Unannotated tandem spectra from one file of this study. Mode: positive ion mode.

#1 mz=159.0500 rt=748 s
115.9584   100,
60.8541   6

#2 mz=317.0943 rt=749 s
275.9927   3,
159.0014   100

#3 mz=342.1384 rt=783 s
323.9730   7,
296.2907   3,
118.0749   100

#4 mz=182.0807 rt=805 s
164.9732   100,
136.0710   21

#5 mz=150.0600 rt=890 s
133.0342   100,
103.8980   31

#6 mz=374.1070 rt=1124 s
182.0548   100,
164.9422   12,
136.0796   4

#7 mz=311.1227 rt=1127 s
182.0704   100

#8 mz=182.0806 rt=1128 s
164.9887   100,
136.0676   22

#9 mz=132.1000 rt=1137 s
85.9153   100

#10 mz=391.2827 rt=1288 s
374.0698   6,
368.6858   13,
359.9023   4,
346.0708   17,
330.2552   5,
326.3141   7,
297.1591   12,
280.1674   36,
279.3119   50,
251.1196   4,
233.1697   5,
166.9925   37,
150.0660   43,
149.0224   100

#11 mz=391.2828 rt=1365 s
375.3257   12,
374.1152   26,
348.1526   9,
346.1752   11,
280.0247   43,
279.0602   39,
261.1534   12,
260.1069   15,
248.1133   8,
198.9796   17,
182.1585   16,
166.9757   33,
149.9950   21,
149.0230   100

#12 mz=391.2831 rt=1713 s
373.6892   18,
331.3307   10,
318.0145   7,
280.1235   31,
279.2074   46,
273.1691   6,
261.8533   25,
260.8194   30,
244.9040   9,
233.2697   7,
168.0229   18,
166.9203   32,
149.9823   42,
149.0219   100

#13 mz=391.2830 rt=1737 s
383.9323   16,
382.9589   25,
373.9457   17,
355.0459   5,
329.0116   8,
279.9892   30,
279.0444   33,
202.0711   6,
167.9566   15,
166.9709   37,
166.1757   8,
149.9613   54,
149.0197   100,
141.0716   6

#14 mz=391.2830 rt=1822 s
383.7670   6,
373.7942   27,
348.0121   18,
347.1174   13,
333.1703   16,
280.0049   28,
261.8159   10,
245.1938   17,
229.0043   7,
217.1762   18,
168.1833   33,
166.9468   25,
149.9441   38,
149.0262   100

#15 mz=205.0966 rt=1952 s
188.0059   100

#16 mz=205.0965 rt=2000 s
188.0460   100

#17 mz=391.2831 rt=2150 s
385.7271   15,
374.2922   37,
349.3591   19,
329.0914   8,
311.0043   11,
290.9836   7,
286.2463   8,
279.8837   50,
278.6985   19,
261.2938   26,
167.0139   58,
159.9958   9,
150.1484   44,
149.0235   100

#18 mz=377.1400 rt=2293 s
359.1720   25,
243.0907   100

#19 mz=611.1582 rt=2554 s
465.0537   29,
303.1161   100

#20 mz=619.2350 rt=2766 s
602.2215   100,
573.4151   3,
534.3306   6,
506.3181   6

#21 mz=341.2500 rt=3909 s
331.6953   5,
323.2335   100,
305.1881   3,
299.1785   5,
295.1532   3,
247.2679   11,
211.1663   3,
161.1431   4

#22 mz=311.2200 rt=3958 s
293.2186   100,
283.2151   13,
275.2699   17,
253.2043   5,
251.2258   3,
249.1714   4,
233.0164   3,
213.0944   3

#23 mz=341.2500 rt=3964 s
323.2388   100,
283.0840   3

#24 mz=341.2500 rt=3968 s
323.2422   100,
247.1892   5

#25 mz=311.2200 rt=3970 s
293.2053   100,
283.2338   4,
275.1151   15,
267.1974   8,
265.0954   8,
261.2711   5,
257.2417   3,
253.1755   6,
251.1521   4,
227.1434   4,
194.9526   4,
181.0063   6,
121.0594   3

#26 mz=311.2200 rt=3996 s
293.2147   100,
283.2304   12,
275.1965   9,
265.1836   4,
253.1037   4,
215.1466   3,
209.1843   3

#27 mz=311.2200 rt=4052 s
293.2018   100,
283.3398   10,
275.2390   11,
253.1017   8,
251.1874   5

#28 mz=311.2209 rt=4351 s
294.0380   6,
293.2029   100,
287.8227   5,
283.1844   25,
275.1464   19,
253.0427   14,
251.1571   4,
233.1928   8,
219.1689   10,
210.8863   4,
195.2117   6,
169.1634   5,
155.0366   3,
106.9890   6

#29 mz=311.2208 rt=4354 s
293.2059   100,
283.3292   6,
275.2657   13,
265.3125   3,
253.0716   4

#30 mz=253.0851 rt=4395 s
239.0639   5,
238.0243   28,
235.1558   3,
225.0665   16,
197.2134   10,
179.1064   5,
171.1346   4,
167.1434   4,
154.9083   5,
150.9671   100,
128.9539   10,
102.8529   4

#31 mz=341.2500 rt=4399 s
323.2422   100,
305.2933   6,
247.1943   5,
121.0590   3

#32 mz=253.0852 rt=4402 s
239.0950   13,
238.0755   10,
226.2090   10,
225.1761   7,
151.9918   37,
150.9743   100,
129.8886   9,
128.9590   6

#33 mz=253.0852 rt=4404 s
239.2385   20,
238.2468   13,
226.2467   15,
197.1162   14,
179.0294   8,
152.0784   46,
151.0294   100,
129.9951   6

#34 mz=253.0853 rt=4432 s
253.0837   100,
239.1167   3,
238.1163   2,
235.9816   1,
226.1670   3,
225.1769   1,
208.0677   2,
198.0930   1,
197.0103   1,
179.0470   1,
169.0168   1,
151.9566   6,
150.9739   11,
128.9138   1

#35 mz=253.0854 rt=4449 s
253.0827   68,
239.2661   4,
238.2511   12,
225.1738   26,
217.1688   4,
185.1324   4,
184.1551   3,
150.9628   100,
129.0267   6

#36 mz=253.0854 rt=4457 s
253.0822   100,
239.1616   7,
238.0436   2,
236.1710   6,
226.2323   4,
218.0995   2,
211.2181   4,
198.2542   2,
195.9219   2,
183.9932   2,
151.9647   23,
151.0375   26,
129.0701   2,
95.0733   2

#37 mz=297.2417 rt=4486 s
288.2310   4,
279.2231   100,
251.1981   4,
243.1059   4,
239.2325   18,
237.1963   6,
233.2569   3,
225.1815   3,
221.1104   4,
219.1662   3,
210.9754   3,
197.1078   6

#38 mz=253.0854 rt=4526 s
253.0854   66,
238.1956   13,
235.2643   39,
226.2166   5,
225.2471   16,
217.1498   13,
211.1459   6,
197.0015   5,
191.0589   5,
179.1357   7,
151.0225   100,
128.8605   6,
122.9395   12,
109.0278   7

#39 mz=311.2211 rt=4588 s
293.2158   100,
283.1370   6,
275.1767   16,
265.1343   4,
253.2315   7,
211.1765   4

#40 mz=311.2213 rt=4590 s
293.2151   100,
283.2954   5,
275.2463   18,
265.2524   5,
253.1521   9,
251.1819   4,
236.9968   4,
211.2083   3,
197.0373   3

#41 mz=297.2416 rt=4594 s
279.2402   100,
255.2684   3,
239.1982   11,
237.1713   4,
221.2371   3,
197.1144   4

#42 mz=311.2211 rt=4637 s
293.2144   100,
283.1938   8,
275.2772   16,
265.2329   4,
253.2472   13,
251.1716   4,
211.1828   6

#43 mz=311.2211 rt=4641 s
293.2068   100,
275.3128   19,
253.1682   10,
211.1234   5,
195.0675   5,
151.1891   4

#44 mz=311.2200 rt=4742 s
293.2165   100,
283.2427   6,
275.1754   16,
253.0931   10

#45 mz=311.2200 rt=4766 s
303.1224   4,
293.2122   100,
283.1028   6,
275.1122   25,
267.2794   4,
253.1563   8,
194.9726   3

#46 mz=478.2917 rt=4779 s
460.2236   5,
337.2876   100

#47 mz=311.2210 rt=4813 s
293.2158   100,
283.3057   7,
275.1819   18,
253.2573   10,
211.1877   3,
196.9939   5

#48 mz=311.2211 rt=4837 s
293.2059   100,
283.2834   11,
253.1400   6,
225.1447   5

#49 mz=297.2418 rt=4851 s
279.2368   100,
251.2498   6,
239.1375   12,
237.0753   7,
233.1877   3,
219.2745   4,
210.9085   4,
197.2530   7,
135.1739   4,
122.9337   5

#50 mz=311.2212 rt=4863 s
293.2165   100,
283.2761   5,
265.2823   6,
211.2547   4,
207.1491   3

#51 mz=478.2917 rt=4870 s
460.3920   100,
459.7802   8,
417.1610   5,
337.3460   67,
263.1784   4

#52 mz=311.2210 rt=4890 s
294.1727   7,
293.2075   100,
283.1723   8,
275.1667   18,
270.1599   3,
227.1903   3,
171.1214   3,
126.8979   5

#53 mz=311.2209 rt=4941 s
293.2099   100,
283.2728   7,
275.1881   15,
253.1234   9,
251.2252   4

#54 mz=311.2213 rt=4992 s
293.2049   100,
283.2130   3,
275.1876   9,
253.1432   6

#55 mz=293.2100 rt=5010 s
275.2078   100,
265.0303   14,
252.8293   6,
223.1198   20,
169.1241   7,
165.1312   24,
160.9081   8,
151.0736   17,
148.8675   12,
139.1382   6,
129.0914   7,
124.9734   17,
121.0222   11,
94.9383   11

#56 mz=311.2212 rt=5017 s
293.2033   100,
283.2426   4,
253.2163   4

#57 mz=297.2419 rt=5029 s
279.2260   100,
261.2239   5,
253.0984   3,
239.0980   13,
211.1279   4,
197.0593   6

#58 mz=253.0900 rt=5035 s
237.9829   20,
235.1983   100,
232.7468   14,
225.2430   42,
217.1655   51,
211.2171   21,
206.9972   24,
197.1317   86,
195.1008   22,
192.9964   15,
171.1737   14,
150.9420   91,
128.8319   19,
123.1307   27

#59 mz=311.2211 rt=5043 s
293.2157   100,
283.0933   6,
275.2914   11,
253.2502   3

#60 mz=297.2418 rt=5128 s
279.2271   100,
261.3154   3,
239.2238   10,
233.1632   3,
197.0341   6,
183.1769   4

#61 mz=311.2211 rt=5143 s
293.2103   100,
283.2243   11,
275.2488   15,
253.1920   8,
210.9965   4,
138.9892   3

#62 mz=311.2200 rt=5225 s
302.2167   5,
293.2067   100,
283.1228   9,
275.1148   23,
265.3020   8,
253.1651   5,
192.2366   3,
181.1839   3,
170.9164   4

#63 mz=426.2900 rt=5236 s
409.4243   23,
408.2646   100,
403.9083   7,
398.3477   8,
394.1952   25,
380.3479   8,
341.9075   9,
338.9593   10,
336.8212   7,
256.1794   6,
194.1616   7,
178.1869   16,
174.9862   9,
163.0554   5

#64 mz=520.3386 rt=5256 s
502.4818   84,
184.0060   100

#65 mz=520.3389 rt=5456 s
502.4918   100,
184.0825   22

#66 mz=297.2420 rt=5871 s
279.2404   100,
261.2232   3,
256.9589   4,
239.1714   26,
211.1437   4,
197.0767   18,
122.9010   3

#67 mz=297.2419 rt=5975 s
279.2401   100,
261.2176   6,
239.1789   14,
221.1450   6,
211.1125   8,
197.1169   12,
139.0650   5

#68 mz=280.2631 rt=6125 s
263.2294   100,
249.0828   7,
245.2603   46,
224.1465   3,
184.1570   3,
170.1581   4,
165.0670   5,
141.9901   3,
109.0018   4

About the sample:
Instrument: LTQ-FT
